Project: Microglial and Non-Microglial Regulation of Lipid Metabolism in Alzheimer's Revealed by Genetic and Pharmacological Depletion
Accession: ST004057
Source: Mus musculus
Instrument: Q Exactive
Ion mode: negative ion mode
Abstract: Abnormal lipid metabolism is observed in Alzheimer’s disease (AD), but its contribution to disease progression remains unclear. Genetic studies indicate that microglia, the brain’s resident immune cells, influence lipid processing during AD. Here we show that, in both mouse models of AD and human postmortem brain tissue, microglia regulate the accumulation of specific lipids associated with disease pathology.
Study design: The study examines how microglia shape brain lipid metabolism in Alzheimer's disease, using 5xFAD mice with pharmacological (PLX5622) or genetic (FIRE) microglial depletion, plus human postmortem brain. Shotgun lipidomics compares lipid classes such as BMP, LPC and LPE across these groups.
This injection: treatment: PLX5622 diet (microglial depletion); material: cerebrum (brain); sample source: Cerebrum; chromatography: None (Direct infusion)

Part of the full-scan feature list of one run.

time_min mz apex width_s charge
3.22 768.954 2.6e4 8 -
3.22 937.938 2.3e4 4 -
3.23 880.502 3.6e4 9 -
3.23 835.569 3.1e4 6 -
3.23 920.939 2.9e4 3 -
3.23 971.939 2.6e4 4 -
3.23 940.827 2.5e4 12 -
3.23 787.394 2.1e4 6 -
3.23 790.499 2.0e4 5 -
3.23 721.479 2.0e4 4 -
3.23 564.341 1.9e4 8 -
3.24 816.530 3.9e4 17 -
3.24 721.461 3.8e4 14 -
3.24 759.937 3.5e4 6 -
3.24 593.285 3.2e4 8 -
3.24 745.556 3.0e4 15 -
3.24 986.931 3.0e4 13 -
3.24 717.524 2.7e4 9 -
3.24 686.518 2.4e4 7 3
3.24 784.510 2.1e4 5 -
3.24 846.547 1.9e4 4 -
3.25 968.845 2.4e4 8 -
3.25 775.933 2.6e4 21 -
3.26 749.522 3.3e4 7 -
3.26 683.304 2.7e4 4 -
3.26 841.566 2.7e4 12 -
3.26 973.548 2.2e4 3 -
3.26 786.496 2.1e4 9 -
3.27 730.545 3.5e4 6 -
3.27 772.396 3.4e4 12 -
3.27 682.443 3.2e4 4 -
3.27 777.561 3.0e4 18 -
3.27 729.012 2.8e4 6 -
3.27 606.377 2.6e4 9 -
3.27 581.513 2.6e4 10 -
3.27 701.528 2.5e4 7 -
3.27 796.445 2.5e4 7 -
3.27 743.540 2.4e4 3 -
3.27 643.289 2.3e4 10 -
3.27 775.504 2.3e4 9 -
3.27 875.926 2.2e4 4 -
3.27 595.384 2.1e4 5 -
3.27 597.472 2.1e4 6 -
3.27 783.498 2.1e4 3 -
3.27 700.985 2.0e4 5 -
3.27 758.386 2.0e4 11 -
3.28 721.962 3.2e4 16 -
3.28 675.484 2.7e4 8 -
3.28 858.925 1.9e4 9 -
3.29 776.549 3.5e4 5 -
3.29 936.838 2.8e4 18 -
3.29 618.376 2.3e4 9 -
3.29 944.540 2.2e4 5 -
3.30 744.951 2.0e4 7 -
3.30 733.413 1.9e4 6 -
3.31 675.939 3.5e4 11 -
3.31 797.488 3.4e4 18 -
3.31 690.942 2.9e4 8 -
3.31 775.933 2.7e4 12 -
3.31 699.978 2.4e4 5 -
3.31 711.530 2.2e4 13 -
3.31 604.313 2.2e4 5 -
3.31 858.619 2.2e4 6 -
3.32 795.476 3.1e4 5 -
3.32 790.936 2.2e4 4 -
3.32 617.871 2.1e4 5 -
3.33 610.955 2.3e4 23 -
3.34 752.846 3.1e4 5 -
3.34 815.597 2.0e4 2 -
3.34 600.254 1.8e4 3 -
3.35 595.886 2.1e4 9 -
3.35 594.961 2.1e4 5 -
3.35 723.454 1.7e4 4 -
3.35 702.962 1.6e4 4 -
3.36 617.355 1.7e4 6 -
3.37 856.928 1.9e4 3 -
3.37 644.957 1.1e4 4 -
3.38 920.939 2.8e4 11 -
3.38 937.938 2.4e4 13 -
3.39 825.452 2.6e4 13 -
3.39 784.511 2.1e4 4 -
3.39 585.486 2.0e4 7 -
3.39 786.497 1.9e4 4 -
3.39 727.525 1.7e4 3 -
3.40 871.623 3.1e4 4 -
3.40 625.942 2.7e4 5 -
3.40 715.503 2.6e4 3 -
3.40 903.640 2.3e4 4 -
3.40 606.879 2.2e4 6 -
3.40 691.526 2.0e4 9 -
3.40 908.535 1.9e4 4 -
3.42 602.426 2.9e4 3 -
3.42 861.942 2.9e4 9 -
3.42 902.600 2.8e4 7 -
3.42 580.961 2.4e4 7 -
3.42 593.285 2.3e4 6 -
3.42 777.509 2.0e4 7 -
3.43 675.939 3.4e4 18 -
3.43 835.570 3.3e4 7 -
3.43 603.249 3.2e4 4 -
3.43 810.557 3.1e4 9 -
3.43 624.951 2.8e4 11 -
3.43 775.503 2.7e4 6 -
3.43 817.500 2.7e4 8 -
3.43 571.289 2.6e4 6 -
3.43 802.956 2.4e4 5 -
3.43 643.289 2.4e4 3 -
3.43 782.432 2.4e4 7 -
3.43 787.394 2.3e4 15 -
3.43 940.827 2.1e4 4 -
3.44 968.845 3.2e4 6 -
3.44 752.847 2.4e4 8 -
3.44 917.486 2.3e4 7 -
3.44 846.546 2.1e4 3 -
3.45 686.518 2.1e4 5 -
3.45 693.650 3.4e4 3 -
3.45 986.932 2.7e4 5 -
3.46 564.278 3.2e4 5 -
3.46 973.548 2.6e4 10 -
3.46 594.961 2.2e4 3 -
3.47 618.377 2.9e4 3 -
3.47 769.532 2.9e4 22 -
3.47 745.556 2.9e4 5 -
3.47 587.501 2.9e4 4 -
3.47 590.950 2.3e4 3 -
3.47 875.927 2.2e4 4 -
3.48 777.561 3.0e4 9 -
3.48 625.942 2.9e4 4 -
3.48 795.571 2.1e4 5 -
3.49 936.837 3.1e4 8 -
3.49 606.377 3.0e4 4 -
3.49 770.468 2.9e4 9 -
3.49 621.420 2.7e4 16 -
3.49 584.354 2.5e4 6 -
3.49 575.946 2.4e4 8 -
3.50 722.503 2.8e4 7 -
3.50 610.955 2.2e4 15 -
3.51 903.640 3.0e4 4 -
3.51 957.786 2.8e4 7 -
3.51 877.588 2.8e4 5 -
3.51 851.551 2.7e4 4 -
3.51 754.440 2.1e4 8 -
3.51 742.384 1.9e4 8 -
3.52 729.012 3.7e4 13 -
3.52 815.597 3.5e4 9 -
3.52 657.484 2.9e4 11 -
3.52 889.578 2.9e4 8 -
3.52 699.476 2.8e4 7 2
3.52 638.294 2.7e4 4 -
3.52 713.547 2.7e4 10 -
3.52 891.593 2.6e4 7 -
3.52 826.514 2.6e4 8 -
3.52 912.564 2.5e4 4 -
3.52 724.430 2.3e4 4 -
3.52 858.619 2.2e4 4 -
3.52 831.593 2.1e4 12 -
3.52 759.463 3.8e4 16 -
3.52 796.542 3.7e4 10 -
3.52 875.609 3.6e4 24 -
3.52 604.313 3.4e4 6 -
3.52 856.603 3.2e4 11 -
3.52 733.413 3.2e4 12 -
3.52 743.540 3.2e4 9 -
3.52 961.935 3.0e4 5 -
3.52 665.349 2.9e4 23 -
3.52 864.618 2.7e4 4 -
3.52 696.466 2.5e4 14 -
3.52 689.393 2.4e4 7 -
3.52 908.535 2.3e4 6 -
3.52 685.542 2.1e4 6 -
3.52 648.467 2.1e4 5 -
3.53 872.635 3.6e4 13 -
3.53 691.525 3.5e4 4 -
3.53 835.569 3.2e4 4 -
3.53 944.541 2.8e4 5 -
3.53 595.385 2.6e4 3 -
3.53 682.444 2.6e4 22 -
3.53 740.383 2.4e4 9 -
3.53 655.549 2.1e4 7 -
3.53 649.406 2.0e4 5 -
3.55 801.402 3.0e4 24 -
3.55 914.581 2.7e4 20 -
3.56 604.323 2.2e4 6 -
3.56 795.571 2.0e4 4 -
3.57 721.962 3.4e4 4 -
3.57 590.949 2.3e4 7 -
3.59 625.942 2.5e4 4 -
3.59 764.006 2.4e4 4 -
3.59 752.512 2.4e4 3 -
3.59 790.936 2.2e4 5 -
3.59 617.355 2.0e4 9 -
3.59 686.518 1.7e4 4 -
3.60 690.942 3.3e4 12 -
3.60 606.377 2.7e4 6 -
3.60 700.483 2.5e4 6 -
3.60 856.567 1.9e4 5 -
3.60 744.951 1.8e4 3 -
3.60 571.289 1.5e4 4 -
3.61 775.933 3.7e4 17 -
3.61 920.940 2.5e4 8 -
